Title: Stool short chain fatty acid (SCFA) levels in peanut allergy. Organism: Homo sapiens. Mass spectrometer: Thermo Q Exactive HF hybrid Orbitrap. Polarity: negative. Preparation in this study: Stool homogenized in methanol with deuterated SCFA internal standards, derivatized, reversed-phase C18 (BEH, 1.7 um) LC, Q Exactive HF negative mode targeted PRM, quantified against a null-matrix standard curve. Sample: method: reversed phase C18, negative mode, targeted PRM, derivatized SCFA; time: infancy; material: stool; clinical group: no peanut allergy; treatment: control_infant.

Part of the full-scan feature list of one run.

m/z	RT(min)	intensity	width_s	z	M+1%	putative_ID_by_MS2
197.109	6.91	3.3e4	4	-	-
170.098	6.91	3.2e4	3	-	-
212.098	6.91	1.5e6	4	-	-
259.001	6.91	1.8e5	67	1	9
250.072	6.91	4.6e4	4	-	-
327.097	6.92	1.4e5	4	1	12
248.075	6.92	1.3e5	4	-	-
244.985	6.92	1.2e5	49	-	-
315.030	6.92	6.5e4	4	-	-
337.969	6.92	6.4e4	5	-	-
275.094	6.92	4.1e4	3	-	-
208.019	6.92	5.3e4	2	-	-
458.162	6.93	3.2e4	3	-	-
213.160	6.94	2.4e5	2	-	-
213.050	6.94	2.0e5	2	-	-
244.049	6.94	6.1e5	4	1	10
254.078	6.94	8.9e4	4	1	19
205.936	6.94	7.2e4	5	-	-
234.761	6.94	4.0e4	5	-	-
208.073	6.95	9.2e6	4	1	10
271.069	6.95	1.6e5	4	1	11
304.964	6.95	9.4e4	4	-	-
209.070	6.95	9.3e4	4	-	-
306.961	6.95	6.1e4	4	1	14
205.936	6.96	6.6e4	20	-	-
232.764	6.96	5.2e4	11	-	-
230.766	6.96	4.4e4	10	-	-
170.944	6.97	4.6e4	18	-	-
173.926	6.97	9.2e4	22	-	-
316.094	7.00	1.4e5	3	1	16
255.822	7.04	3.6e4	64	-	-
171.831	7.07	5.5e4	14	-	-
167.836	7.09	1.6e5	20	-	-
241.039	7.10	5.2e4	3	-	-
287.045	7.10	1.0e5	3	1	6
223.028	7.10	4.0e4	3	-	-
319.080	7.11	4.0e4	3	1	12
169.833	7.13	1.6e5	19	-	-
341.089	7.20	2.9e5	3	1	19
171.831	7.20	4.8e4	1	-	-
194.924	7.20	9.6e4	21	-	-
171.831	7.25	5.3e4	4	-	-
205.839	7.28	1.8e5	67	-	-
230.766	7.29	5.3e4	7	-	-
215.868	7.30	1.1e5	66	-	-
267.076	7.30	1.0e5	4	-	-
390.944	7.30	3.8e4	4	-	-
302.055	7.31	7.4e5	4	1	13
235.049	7.31	3.4e4	4	1	18
266.078	7.31	1.2e7	4	1	12
234.052	7.31	3.6e6	4	1	11
329.074	7.31	3.7e5	4	1	14
362.969	7.31	1.6e5	5	1	7
334.066	7.31	1.2e5	4	1	14
312.084	7.31	6.2e4	4	-	-
384.015	7.31	4.1e4	4	-	-
192.989	7.31	4.0e4	74	-	-
363.978	7.31	5.2e4	3	1	13
411.001	7.31	4.4e4	4	-	-
178.815	7.31	3.2e4	8	-	-
209.834	7.32	6.1e4	43	-	-
478.989	7.32	3.8e4	4	1	22
173.926	7.32	8.5e4	48	-	-
306.050	7.33	7.5e4	3	1	9
260.045	7.34	9.3e4	3	1	8
194.924	7.34	9.7e4	55	-	-
232.764	7.34	6.7e4	7	-	-
266.154	7.34	5.2e4	2	-	-
234.762	7.34	4.8e4	7	-	-
171.831	7.36	4.7e4	6	-	-
296.145	7.40	2.4e5	4	1	14
293.126	7.43	5.1e4	3	1	16
272.035	7.44	1.6e5	3	1	10
257.819	7.46	3.6e4	65	-	-
210.052	7.46	3.2e4	3	-	-
325.098	7.47	3.8e4	3	1	15
167.836	7.49	1.7e5	41	-	-
169.833	7.49	1.6e5	40	-	-
171.831	7.49	5.6e4	35	-	-
286.084	7.53	6.0e4	3	1	14
203.148	7.56	3.9e4	3	1	18
228.994	7.71	1.0e5	62	-	-
287.045	7.73	8.6e4	3	1	6
241.039	7.73	6.0e4	3	-	-
223.028	7.74	4.2e4	3	-	-
182.988	7.74	1.1e5	69	-	-
220.073	7.75	8.8e4	4	1	10
284.071	7.81	8.4e4	3	1	13
265.926	7.82	9.9e4	3	1	7
302.182	7.82	6.3e4	3	-	-
252.099	7.83	4.0e5	3	1	12
275.016	7.86	6.2e4	92	-	-
296.108	7.87	6.0e4	3	1	14
201.113	7.87	4.9e4	10	-	-
280.094	7.87	4.0e4	3	-	-
250.103	7.88	6.7e4	3	1	12
247.084	7.90	7.1e4	3	1	13
293.090	7.90	6.7e4	3	1	16
277.047	7.94	1.4e5	2	1	15
173.996	7.94	5.3e4	4	-	-
184.025	7.95	4.4e4	4	-	-
220.073	7.96	4.3e4	3	-	-
171.831	7.99	5.1e4	4	-	-
211.000	8.01	8.1e4	101	-	-
300.099	8.02	2.1e5	3	1	17
225.169	8.03	1.6e5	2	-	-
225.039	8.03	8.0e4	5	-	-
228.126	8.03	6.0e4	3	-	-
360.001	8.05	5.6e4	4	-	-
224.214	8.05	5.1e4	3	-	-
323.084	8.05	4.7e4	4	-	-
351.969	8.05	4.5e4	4	-	-
199.000	8.05	4.5e4	8	-	-
378.919	8.05	4.2e4	4	-	-
294.099	8.05	3.5e4	4	-	-
288.103	8.05	1.2e6	4	1	11
438.018	8.05	1.4e5	4	1	11
262.082	8.05	9.9e4	3	-	-
323.075	8.05	7.3e4	3	-	-
209.112	8.05	6.7e4	3	-	-
225.107	8.06	9.6e7	4	1	11
261.084	8.06	8.5e6	3	1	11
271.113	8.06	1.0e6	4	1	12
226.104	8.06	9.2e5	4	1	12
451.222	8.06	4.9e5	3	1	19
321.998	8.06	4.2e5	5	1	11
487.199	8.06	3.6e5	3	1	21
224.101	8.06	3.4e5	4	-	-
370.030	8.06	1.9e5	3	1	11
343.043	8.06	1.3e5	4	-	-
327.033	8.06	1.0e5	4	-	-
323.006	8.06	7.4e4	4	-	-
332.027	8.06	7.0e4	4	-	-
182.101	8.06	3.4e4	3	-	-
293.095	8.07	2.2e5	4	-	-
339.100	8.07	2.0e5	4	1	13
325.993	8.07	6.5e4	5	-	-
315.139	8.07	4.8e4	4	-	-
258.065	8.07	4.9e4	3	-	-
329.028	8.07	4.6e4	4	-	-
317.004	8.07	4.4e4	4	-	-
325.004	8.07	4.3e4	5	-	-
452.924	8.07	3.3e4	4	-	-
349.972	8.08	7.6e4	5	-	-
260.078	8.08	3.3e4	3	-	-
296.145	8.08	6.9e4	3	-	-
286.996	8.08	4.8e4	35	-	-
257.006	8.08	4.7e4	29	-	-
205.839	8.11	1.2e5	4	-	-
207.837	8.11	1.2e5	5	-	-
167.836	8.11	1.0e5	3	-	-
228.994	8.11	6.3e4	7	-	-
209.833	8.11	4.5e4	4	-	-
169.833	8.12	8.3e4	2	-	-
229.132	8.14	2.0e5	3	1	12
323.001	8.15	3.7e4	5	-	-
360.001	8.15	4.5e4	5	-	-
254.061	8.15	4.3e4	3	-	-
178.815	8.16	3.2e4	18	-	-
272.116	8.16	1.3e5	4	-	-
323.006	8.16	9.2e4	4	-	-
349.972	8.16	6.4e4	4	-	-
323.996	8.17	2.4e5	5	-	-
293.095	8.17	1.6e5	4	1	16
327.033	8.17	9.7e4	4	-	-
288.103	8.17	1.2e6	5	1	11
487.199	8.17	2.7e5	3	1	22
339.100	8.17	1.6e5	4	1	13
438.018	8.17	1.5e5	4	-	-
323.075	8.17	6.0e4	3	-	-
323.084	8.17	5.7e4	3	-	-
325.004	8.17	5.7e4	4	-	-
159.007	8.17	4.2e4	53	-	-
193.009	8.17	3.7e4	68	-	-
176.817	8.17	3.2e4	6	-	-
225.107	8.18	8.0e7	4	1	10
261.084	8.18	7.1e6	4	1	11
271.113	8.18	1.1e6	4	-	-
226.104	8.18	7.5e5	4	1	13
451.222	8.18	3.8e5	3	1	24
370.030	8.18	2.1e5	3	1	16
308.998	8.18	1.6e5	72	-	-
223.020	8.18	8.6e4	37	-	-
262.082	8.18	7.9e4	4	-	-
485.184	8.18	5.1e4	3	-	-
332.027	8.18	4.9e4	4	-	-
351.969	8.18	3.9e4	4	-	-
224.101	8.19	2.3e5	4	-	-
448.204	8.19	2.2e5	3	1	22
343.043	8.19	1.1e5	4	-	-
209.112	8.19	6.0e4	4	-	-
315.139	8.19	5.0e4	4	-	-
182.101	8.19	4.1e4	3	-	-
329.028	8.19	4.0e4	4	-	-
152.046	8.19	3.8e4	4	-	-
434.999	8.19	5.2e4	4	-	-
258.065	8.20	2.3e6	4	1	11	C10H13ClN3O3-
223.086	8.20	3.1e5	4	-	-
484.180	8.20	1.5e5	3	-	-
276.992	8.20	1.3e5	67	-	-
